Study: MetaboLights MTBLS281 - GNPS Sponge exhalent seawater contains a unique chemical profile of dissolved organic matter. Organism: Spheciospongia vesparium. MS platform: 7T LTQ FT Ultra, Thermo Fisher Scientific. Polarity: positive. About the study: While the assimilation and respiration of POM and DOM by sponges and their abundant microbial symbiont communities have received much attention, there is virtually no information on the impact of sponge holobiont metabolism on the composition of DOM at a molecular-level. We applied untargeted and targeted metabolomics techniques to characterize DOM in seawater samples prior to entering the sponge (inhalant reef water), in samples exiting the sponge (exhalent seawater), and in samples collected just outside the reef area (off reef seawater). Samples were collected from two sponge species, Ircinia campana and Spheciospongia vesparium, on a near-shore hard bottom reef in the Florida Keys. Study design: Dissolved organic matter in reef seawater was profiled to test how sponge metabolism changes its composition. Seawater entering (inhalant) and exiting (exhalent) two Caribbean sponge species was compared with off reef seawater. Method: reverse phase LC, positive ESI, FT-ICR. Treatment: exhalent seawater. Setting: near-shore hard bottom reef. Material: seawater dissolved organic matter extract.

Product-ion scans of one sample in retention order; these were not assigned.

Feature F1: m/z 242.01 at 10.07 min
(127.8539 3);(160.0785 4);
(160.9680 34);(167.1083 3);
(168.0953 8);(178.1786 6);
(180.2113 7);(181.1874 5);
(182.1028 10);(195.0779 4);
(196.0587 12);(197.1438 7);
(198.0967 3);(200.1468 5);
(206.1217 3);(210.1121 5);
(213.0432 8);(214.1065 9);
(223.1503 45);(224.1157 100);
(225.0684 11);(227.0082 8)

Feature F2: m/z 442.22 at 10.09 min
(176.0855 10);(178.0965 12);
(220.0718 41);(221.0886 14);
(262.1108 6);(263.1557 12);
(276.1425 9);(334.1984 24);
(335.1860 11);(350.1593 5);
(378.2520 7);(379.1997 40);
(380.2205 100);(381.2144 23);
(397.1891 7);(398.1374 13);
(411.1996 27);(412.1986 60);
(413.2167 13);(423.1757 13);
(424.2088 58);(425.1931 13)

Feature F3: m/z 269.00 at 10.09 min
(95.0807 7);(104.9631 3);
(122.9524 9);(141.0098 100);
(156.1376 6);(180.0871 34);
(181.0548 7);(208.1788 3);
(209.0503 5);(210.1299 3);
(222.0670 8);(223.0617 7);
(225.1035 7);(227.1946 5);
(232.1803 4);(233.0705 7);
(240.0823 3);(241.0420 3);
(250.1442 29);(250.9836 48);
(252.1725 7);(253.1232 2)

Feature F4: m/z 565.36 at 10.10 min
(459.2155 2);(521.1338 3);
(529.1752 3);(530.0374 2);
(546.6899 14);(547.2296 100);
(548.1588 65);(555.7423 2)

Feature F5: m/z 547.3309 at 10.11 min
(177.0473 8);(221.1294 7);
(265.1036 5);(309.0838 13);
(352.9445 5);(397.1124 7);
(420.2390 6);(441.3116 6);
(459.1888 11);(484.2294 5);
(484.9936 7);(501.0518 6);
(502.2739 5);(503.2106 31);
(504.1893 6);(510.9998 11);
(512.2104 10);(528.3245 22);
(529.1676 100);(530.1545 48);
(537.8068 5);(538.6108 5)

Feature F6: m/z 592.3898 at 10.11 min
(177.0219 3);(221.1872 2);
(265.0581 3);(309.0767 4);
(327.1258 3);(353.0540 5);
(415.1371 3);(441.2013 3);
(459.1877 4);(503.2894 6);
(509.9203 2);(529.1914 3);
(530.2903 3);(539.0995 3);
(547.1102 100);(548.2704 6);
(556.0999 11);(557.0438 4);
(560.0062 3);(574.1885 44);
(575.1178 24);(583.5062 6)

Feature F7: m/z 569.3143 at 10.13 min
(369.7094 3);(453.0521 3);
(482.4173 3);(505.0086 4);
(507.1143 8);(508.1997 7);
(509.1936 4);(510.1568 4);
(522.7604 4);(523.3420 5);
(524.2107 6);(525.1006 20);
(526.2581 9);(532.2325 3);
(533.2033 9);(534.0247 10);
(537.1237 4);(537.8806 3);
(550.2509 15);(551.0336 100);
(552.0876 39);(559.8981 11)

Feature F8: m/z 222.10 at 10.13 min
(87.9418 21);(98.0415 7);
(101.9722 8);(116.1317 19);
(130.0029 29);(144.0194 4);
(147.9639 93);(152.0703 2);
(161.1004 3);(162.0838 7);
(176.0575 5);(177.1380 2);
(178.0572 4);(179.1743 2);
(180.0069 9);(190.1077 3);
(194.1453 5);(203.0316 6);
(204.0709 100);(205.0076 4)

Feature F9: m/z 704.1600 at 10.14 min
(616.1333 6);(623.3167 5);
(632.9966 6);(641.1326 5);
(641.9761 5);(642.5794 7);
(649.8637 7);(650.6180 5);
(654.2692 6);(659.3767 14);
(660.2836 20);(666.4603 10);
(667.2108 8);(668.2337 25);
(668.9359 11);(677.6915 6);
(680.9924 6);(685.3121 46);
(686.1613 100);(687.0193 19);
(694.6970 12);(695.2339 6)

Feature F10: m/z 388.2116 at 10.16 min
(143.0139 8);(159.1160 11);
(162.0851 6);(181.0771 8);
(183.1277 8);(190.0367 25);
(196.9863 6);(207.1780 10);
(225.1756 5);(242.1327 6);
(258.1778 39);(271.1103 52);
(289.2208 7);(326.2133 6);
(342.1728 14);(344.1952 100);
(346.2826 12);(352.2285 5);
(360.1859 22);(370.1292 54);
(371.1650 9);(388.2097 18)

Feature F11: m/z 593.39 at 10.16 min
(310.2010 3);(458.9474 3);
(495.2850 2);(511.2802 5);
(512.0176 3);(513.2647 5);
(531.1640 11);(532.3261 6);
(547.1753 31);(548.1877 33);
(549.2258 14);(550.2658 5);
(557.1849 17);(558.1699 8);
(561.0604 4);(563.1392 2);
(565.1964 3);(570.7913 3);
(575.1116 100);(576.1434 51);
(583.9155 9);(584.9427 3)

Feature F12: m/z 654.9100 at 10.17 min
(442.2841 5);(540.2760 5);
(571.9263 6);(573.1521 5);
(575.1080 7);(592.3141 10);
(594.3626 7);(597.1425 6);
(601.0815 6);(609.0935 11);
(610.3075 15);(611.2270 20);
(618.2399 18);(619.0964 29);
(622.3280 5);(625.1667 10);
(635.6519 6);(636.1823 92);
(637.1169 100);(638.1481 12);
(645.0681 5);(645.9218 13)

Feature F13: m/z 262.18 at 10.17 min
(174.0604 4);(176.1182 5);
(190.0878 6);(192.1733 5);
(194.0615 4);(198.1046 4);
(202.1537 7);(203.0693 4);
(204.2143 4);(206.1783 6);
(216.0224 14);(217.1130 9);
(218.1123 16);(219.1290 8);
(220.0702 28);(230.0859 5);
(231.9675 5);(234.0268 13);
(244.1434 100);(245.0660 15);
(247.1458 7);(253.1840 4)

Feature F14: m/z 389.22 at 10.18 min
(142.9687 6);(159.1164 6);
(182.1291 5);(184.0639 7);
(190.0865 15);(191.0717 17);
(207.9987 7);(258.2486 11);
(259.1497 28);(271.0626 11);
(272.0699 45);(289.1750 6);
(327.1678 8);(329.1243 6);
(343.1774 9);(344.1652 16);
(345.1869 100);(347.3683 10);
(353.2010 6);(361.2517 16);
(371.1567 71);(372.1989 10)

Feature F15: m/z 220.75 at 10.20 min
(149.0220 4);(156.0908 5);
(160.0516 4);(161.0599 11);
(162.1904 4);(164.0317 4);
(174.1340 5);(175.0528 8);
(176.0322 8);(176.9532 9);
(177.9867 18);(179.0574 12);
(188.0779 5);(188.8739 5);
(190.1609 5);(190.8883 4);
(192.1143 9);(193.1060 12);
(202.0546 73);(202.9889 100);
(204.0884 8);(205.0098 5)

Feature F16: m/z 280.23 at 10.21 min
(108.9358 5);(130.0558 100);
(150.9868 34);(234.1413 3);
(252.1562 2);(262.1030 21);
(263.1569 3)

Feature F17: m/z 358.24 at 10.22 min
(125.0698 3);(162.0137 5);
(254.1297 8);(271.1432 3);
(272.1542 4);(294.1247 4);
(295.2652 4);(296.2330 7);
(297.2150 3);(298.1252 4);
(299.1256 5);(312.1352 8);
(313.1354 6);(314.2020 23);
(315.2006 5);(322.1459 8);
(323.0392 11);(326.1907 6);
(330.1971 5);(340.1531 100);
(341.0964 37);(348.9842 6)

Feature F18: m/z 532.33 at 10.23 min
(182.1746 4);(370.1839 29);
(371.2841 10);(454.1683 4);
(470.1833 10);(471.3227 4);
(472.3314 7);(473.3325 4);
(478.7929 5);(486.2451 6);
(487.2648 10);(488.2815 50);
(489.1992 13);(496.2066 15);
(497.0669 20);(502.4048 5);
(504.2837 9);(513.3108 6);
(514.1957 100);(515.0693 48);
(523.5102 8);(524.1565 4)

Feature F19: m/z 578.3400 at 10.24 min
(450.5349 5);(471.4380 3);
(498.0746 6);(505.4405 3);
(514.3008 3);(516.2941 4);
(517.1651 9);(518.1174 5);
(522.3591 3);(525.1154 5);
(532.0486 5);(534.1979 11);
(535.0573 6);(541.3159 5);
(542.0941 10);(542.9555 27);
(546.2215 5);(559.2444 12);
(560.1394 91);(561.1437 100);
(568.8584 9);(569.7971 7)

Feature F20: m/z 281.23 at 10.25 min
(108.8941 6);(110.0499 2);
(130.0681 100);(131.0394 51);
(132.9439 2);(150.9646 33);
(151.9668 21);(235.1733 2);
(262.9982 24);(264.2112 3)

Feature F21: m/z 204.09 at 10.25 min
(71.9648 2);(125.9444 47);
(129.9180 2);(138.0535 6);
(144.0506 7);(145.9847 2);
(147.9756 4);(158.0018 6);
(160.0828 2);(162.0776 9);
(163.1338 5);(167.9116 29);
(172.0860 2);(175.9420 15);
(185.9941 100);(186.9148 13);
(188.9408 2)

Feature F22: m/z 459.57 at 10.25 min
(326.1515 10);(332.2522 5);
(360.3127 6);(374.0678 5);
(397.2277 10);(398.1975 8);
(399.2954 7);(400.2252 5);
(413.2220 6);(414.2205 12);
(415.1275 14);(416.2339 8);
(423.2009 18);(424.1652 11);
(427.0728 5);(431.0199 5);
(437.3344 7);(441.0958 100);
(442.2598 77);(443.0950 5);
(449.8619 12);(450.5374 7)

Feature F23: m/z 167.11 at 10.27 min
(107.0491 34);(108.8676 5);
(121.0934 7);(124.9201 29);
(125.9977 12);(131.0462 20);
(139.0024 10);(149.0085 100);
(150.0219 3)

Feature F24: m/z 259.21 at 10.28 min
(100.0859 5);(113.9365 76);
(168.1472 26);(187.9757 5);
(198.9643 5);(200.0645 76);
(201.7775 5);(203.1696 6);
(210.1079 10);(213.0667 12);
(213.9811 12);(215.1615 4);
(216.0621 6);(217.0769 6);
(218.0763 4);(231.1004 14);
(232.2449 5);(240.2047 10);
(241.0318 100);(242.1228 39);
(243.1594 5);(244.2914 4)

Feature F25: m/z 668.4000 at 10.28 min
(349.9056 5);(540.2191 6);
(551.3706 5);(553.2554 10);
(578.3687 4);(580.1513 5);
(588.2770 6);(606.2631 6);
(609.1239 5);(615.1705 34);
(624.0758 21);(624.6996 5);
(625.2358 7);(632.0551 14);
(632.9562 7);(636.1065 6);
(636.6966 6);(650.1866 100);
(651.0920 26);(651.6647 5);
(652.9019 7);(658.9601 7)

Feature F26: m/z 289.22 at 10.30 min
(102.0544 4);(144.0009 100);
(188.9540 4);(190.1712 2);
(202.2052 2);(219.1028 8);
(224.9990 3);(230.1179 3);
(231.9731 4);(233.0345 4);
(243.0866 10);(244.1538 7);
(245.1090 12);(246.0122 4);
(247.1498 5);(252.9085 2);
(257.1353 2);(261.2407 4);
(262.1165 3);(271.0825 85);
(272.1805 17);(275.2240 3)

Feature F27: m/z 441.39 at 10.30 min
(295.0778 4);(314.1072 5);
(326.3121 4);(361.0483 5);
(377.0609 6);(379.2503 7);
(380.2034 7);(395.1045 8);
(396.0945 14);(397.1341 13);
(398.2510 7);(400.0533 5);
(405.2083 16);(406.2089 9);
(411.3938 5);(412.1135 4);
(413.2851 4);(414.2476 4);
(423.1724 100);(424.1400 57);
(431.6672 7);(432.3671 6)

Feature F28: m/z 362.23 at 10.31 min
(216.1231 4);(262.2196 4);
(276.2135 3);(280.0411 3);
(288.1473 4);(289.1229 3);
(300.1105 5);(302.1870 6);
(303.2188 5);(316.1619 11);
(317.1934 9);(318.1566 14);
(319.1680 3);(320.1489 3);
(326.0848 10);(326.9840 9);
(329.9996 4);(335.1659 3);
(343.1897 8);(344.1002 100);
(345.0844 37);(352.7398 5)

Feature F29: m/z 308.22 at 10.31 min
(124.1502 3);(124.9665 3);
(234.1818 3);(237.9962 3);
(244.1376 3);(246.1211 4);
(248.1124 10);(249.1790 4);
(250.8677 3);(261.2885 4);
(262.0920 13);(262.9916 3);
(264.2070 10);(265.1039 5);
(272.1454 9);(273.1513 3);
(276.0231 5);(280.1177 6);
(289.1783 4);(290.0480 100);
(291.0851 28);(299.0383 7)

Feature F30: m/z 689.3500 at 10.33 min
(468.5346 4);(469.3464 3);
(561.6648 3);(570.3326 4);
(591.0763 7);(608.3448 4);
(626.9272 5);(627.5974 4);
(629.1920 3);(643.3226 8);
(644.1663 8);(644.6803 4);
(645.2975 21);(646.0728 4);
(652.4507 7);(653.2508 9);
(657.7122 3);(670.3725 12);
(671.1470 100);(672.1063 15);
(679.5428 4);(680.8589 5)

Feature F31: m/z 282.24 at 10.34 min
(94.9541 3);(98.0017 4);
(109.0284 3);(121.0772 4);
(123.0347 3);(130.1532 3);
(131.1165 7);(148.9710 3);
(150.9824 3);(151.9921 13);
(173.1214 4);(194.0570 4);
(220.2450 3);(222.2091 4);
(236.2039 18);(238.1845 7);
(240.0348 3);(246.1118 8);
(252.1690 3);(254.0906 7);
(264.1571 100);(265.0654 10)

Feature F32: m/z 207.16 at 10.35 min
(72.9014 30);(91.0503 2);
(114.9485 4);(116.9333 31);
(130.9300 100);(135.0280 4);
(147.0794 5);(149.1146 8);
(161.0045 8);(162.1043 4);
(163.1590 7);(164.0495 5);
(165.1637 10);(166.0881 2);
(174.9476 18);(179.0314 13);
(188.9756 92);(190.0575 11);
(192.2020 4)

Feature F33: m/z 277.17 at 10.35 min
(116.9911 2);(118.9653 2);
(191.0526 3);(218.1989 3);
(231.0331 3);(233.0462 3);
(234.1474 45);(235.0736 100);
(258.0529 3);(259.1320 17);
(260.0768 3)

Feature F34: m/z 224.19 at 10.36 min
(88.0670 7);(114.0135 5);
(127.9952 48);(130.0226 32);
(131.9303 5);(148.1181 8);
(149.9443 14);(163.9645 18);
(165.1564 11);(166.1470 7);
(178.0929 16);(179.1338 8);
(179.9727 5);(181.1288 7);
(181.9520 12);(183.0041 6);
(188.0671 6);(192.0632 4);
(196.0460 13);(206.0033 100);
(206.9677 49);(209.2624 4)

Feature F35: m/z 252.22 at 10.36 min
(128.0456 2);(152.0968 2);
(206.0731 10);(207.0290 100);
(208.2285 2);(210.1591 9);
(216.0476 3);(220.1976 2);
(222.9419 3);(224.0067 6);
(234.0983 46);(234.9975 8)

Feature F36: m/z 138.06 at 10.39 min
(95.0213 13);(96.0755 100);
(109.9975 41);(119.8811 80);
(121.0824 13)

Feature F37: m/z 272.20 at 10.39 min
(93.9571 11);(121.0431 12);
(123.0550 6);(135.0166 24);
(149.9374 6);(161.0635 5);
(179.0859 100);(202.2059 7);
(212.0599 8);(214.0275 5);
(216.0726 5);(226.0693 10);
(227.1503 5);(228.1081 14);
(229.1399 8);(230.0972 12);
(236.2703 5);(240.1414 6);
(244.1069 12);(254.0534 67);
(255.1374 20);(257.2466 4)

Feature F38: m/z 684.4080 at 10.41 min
(227.0937 16);(454.2644 13);
(487.2702 3);(553.1088 3);
(570.1682 44);(640.3675 8);
(648.2855 5);(665.4386 3);
(666.2710 100);(667.1908 6)

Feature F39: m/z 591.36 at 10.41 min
(176.8554 15);(221.0349 14);
(265.1024 9);(309.2112 13);
(327.0171 6);(353.0077 13);
(371.2468 5);(397.1316 10);
(415.0956 6);(440.8758 7);
(459.3212 7);(464.2498 7);
(502.3269 6);(503.2520 16);
(526.9833 7);(529.2289 8);
(547.1644 39);(555.1166 10);
(556.0726 13);(572.3806 12);
(573.1651 100);(574.1987 37)

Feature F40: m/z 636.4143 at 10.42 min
(220.9156 2);(309.1336 4);
(353.1345 2);(397.2058 5);
(441.1145 3);(503.1848 5);
(547.2079 5);(556.3164 4);
(573.1501 3);(574.2916 3);
(590.0246 4);(591.1906 100);
(592.2247 5);(600.2536 6);
(600.9122 6);(618.1229 33);
(618.7791 12);(619.2979 9)

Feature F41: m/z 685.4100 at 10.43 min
(227.0986 17);(228.1418 4);
(323.2009 2);(344.1382 2);
(454.1836 19);(455.3769 5);
(471.0599 3);(553.2991 5);
(570.2586 56);(571.2269 23);
(640.3553 5);(641.4465 4);
(648.3976 3);(649.2598 3);
(666.3740 100);(667.3645 48)

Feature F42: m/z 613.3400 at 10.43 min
(441.3908 2);(485.9999 2);
(486.7751 3);(507.2998 4);
(508.7050 3);(515.2947 3);
(525.3305 3);(550.2503 3);
(551.2784 12);(566.9225 4);
(569.3334 21);(570.3073 5);
(572.2115 2);(576.6968 6);
(577.2688 9);(578.1910 7);
(581.1958 4);(582.1777 3);
(595.1555 100);(596.2108 25);
(604.0748 3);(604.6599 7)

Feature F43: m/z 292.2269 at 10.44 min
(124.0570 3);(166.0928 100);
(188.0777 3);(248.1873 3);
(274.1428 12);(292.2266 14)

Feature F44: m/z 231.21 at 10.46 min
(88.9618 5);(128.0522 11);
(142.9866 5);(170.0844 8);
(199.0824 100);(203.0284 3);
(212.9810 12);(214.0270 4)

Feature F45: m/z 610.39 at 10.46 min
(266.0529 3);(356.2324 3);
(485.3260 3);(524.7899 4);
(530.1821 4);(548.3369 9);
(549.2501 5);(550.1866 3);
(551.0592 3);(557.1772 4);
(564.3295 5);(566.2531 20);
(567.2032 4);(574.0961 12);
(575.0387 12);(578.3024 5);
(582.8008 4);(591.1329 4);
(592.1845 89);(593.1520 100);
(593.9999 7);(601.1634 6)

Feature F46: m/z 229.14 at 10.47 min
(126.0863 4);(133.0070 2);
(138.0197 2);(147.0924 7);
(167.0852 3);(169.0520 4);
(170.1447 6);(172.8882 3);
(183.1045 25);(185.0073 5);
(186.0951 3);(187.0941 6);
(187.8434 2);(192.9459 6);
(197.2467 3);(200.2142 6);
(201.0906 21);(208.0061 2);
(210.2142 5);(211.0885 100);
(212.0013 10);(214.1821 4)

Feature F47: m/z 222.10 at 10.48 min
(87.9988 11);(97.9316 5);
(102.0377 4);(115.9833 12);
(129.9734 16);(144.0699 5);
(147.0397 2);(148.0087 55);
(162.1194 5);(176.0480 3);
(178.0678 4);(179.9918 7);
(194.0618 2);(203.2086 4);
(204.0725 100);(205.0215 4)

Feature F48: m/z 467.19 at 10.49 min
(335.2037 4);(349.0336 2);
(352.0921 26);(389.2131 3);
(404.1089 8);(405.1689 4);
(406.2343 4);(407.1665 3);
(417.2529 5);(420.3299 4);
(421.1180 8);(422.2670 22);
(423.1589 7);(424.2393 4);
(430.2334 8);(431.2275 9);
(432.1544 6);(435.0435 2);
(448.2179 26);(449.1314 100);
(450.2150 23);(457.9894 3)

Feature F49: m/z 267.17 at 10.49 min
(126.9365 73);(166.0635 3);
(168.1432 3);(206.0303 4);
(207.0780 3);(210.9576 3);
(221.1341 21);(223.2495 5);
(231.1160 4);(237.9929 4);
(239.1596 4);(249.1123 100);
(249.9712 4)

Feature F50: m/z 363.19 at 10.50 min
(243.0660 9);(261.0893 29);
(262.1938 4);(274.1961 4);
(279.1575 16);(283.1463 6);
(299.0948 9);(300.1649 4);
(301.1076 26);(302.0916 5);
(304.2454 3);(307.0912 3);
(315.1567 3);(317.1328 5);
(318.1191 5);(319.1790 30);
(327.1093 59);(328.1461 9);
(344.2452 13);(345.1220 100);
(346.1163 16);(354.1874 5)

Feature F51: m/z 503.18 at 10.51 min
(343.1154 5);(375.3135 4);
(376.1000 3);(385.3117 3);
(430.4970 3);(439.3435 4);
(441.3195 9);(443.2201 4);
(444.1919 3);(457.1194 10);
(458.1595 6);(459.0470 14);
(467.1883 7);(468.0839 7);
(471.1828 5);(471.9147 3);
(474.7809 3);(484.4393 25);
(485.2136 100);(486.0828 23);
(493.7638 5);(494.3516 6)

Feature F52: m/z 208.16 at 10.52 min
(73.9785 4);(108.8791 3);
(110.0086 3);(117.0503 4);
(130.9963 13);(132.0156 41);
(135.0867 5);(138.1716 2);
(140.0908 3);(145.9750 2);
(148.1536 2);(150.1558 3);
(152.0364 4);(162.0542 8);
(164.1495 4);(165.0671 6);
(166.1724 15);(167.0920 5);
(180.0634 17);(185.1888 3);
(189.9894 100);(191.2092 4)

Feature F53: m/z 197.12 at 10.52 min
(106.9753 3);(133.0175 3);
(135.0167 52);(136.9895 3);
(151.0657 3);(155.0010 3);
(161.0206 13);(169.1595 2);
(179.0793 100)

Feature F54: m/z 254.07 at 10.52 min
(88.0341 10);(97.9861 4);
(101.9652 11);(114.9365 10);
(129.9435 11);(134.0755 4);
(148.0497 21);(158.0126 12);
(162.0983 13);(169.9942 8);
(172.0740 3);(180.0040 28);
(186.0901 3);(194.0120 4);
(208.0718 14);(208.9869 7);
(212.1547 5);(218.0179 4);
(233.2895 3);(235.2259 14);
(236.0947 100);(237.0547 5)

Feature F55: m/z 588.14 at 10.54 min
(510.0668 3);(528.1149 100);
(542.1967 3);(543.2397 3);
(544.3041 3);(552.1890 3);
(553.0129 3);(556.1710 2);
(569.2593 11);(570.2269 24);
(571.2294 5);(571.7649 2);
(578.2677 2);(578.9794 4)

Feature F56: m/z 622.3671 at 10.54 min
(400.2563 3);(463.2548 3);
(494.0984 2);(517.2490 2);
(534.2355 2);(541.1123 2);
(542.9905 3);(559.1550 3);
(561.3704 4);(563.0855 2);
(576.7247 2);(577.2447 4);
(578.1089 9);(579.3831 3);
(586.1472 11);(587.0012 20);
(591.1199 3);(599.2642 2);
(604.1501 58);(605.1117 100);
(612.7330 3);(613.3901 2)

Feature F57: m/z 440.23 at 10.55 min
(173.1717 4);(175.0162 11);
(219.1879 3);(233.0772 4);
(317.1401 100);(318.0551 3);
(319.2181 8);(345.2127 36);
(346.1473 3);(363.0931 4);
(376.2604 3);(378.1545 5);
(394.2012 6);(395.2759 4);
(396.1546 8);(404.2991 9);
(405.0109 5);(408.0389 3);
(410.2924 3);(421.2794 9);
(422.1935 69);(423.1270 17)

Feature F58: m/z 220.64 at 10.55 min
(133.9905 5);(149.0495 2);
(154.9600 3);(159.9740 28);
(161.0622 3);(164.1091 5);
(164.9543 3);(174.0856 12);
(175.1434 9);(176.0451 8);
(176.9767 7);(178.0491 15);
(179.0120 8);(189.8889 2);
(191.0120 2);(192.0502 10);
(192.9471 10);(202.0195 71);
(203.0408 100);(204.0263 5);
(205.9962 3);(211.8290 3)

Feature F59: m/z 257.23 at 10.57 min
(113.9648 3);(114.9450 4);
(197.1333 20);(198.1517 14);
(212.9390 2);(214.1283 7);
(215.1325 8);(239.0512 18);
(240.1310 100)

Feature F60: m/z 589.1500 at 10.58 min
(483.2769 2);(511.0798 6);
(527.2441 3);(528.0938 75);
(529.1436 100);(535.1122 3);
(542.2708 3);(542.9866 4);
(544.1774 4);(545.1210 7);
(552.2600 3);(553.1407 10);
(570.2626 20);(571.1563 44);
(572.1538 7);(579.6667 5);
(580.4820 2)
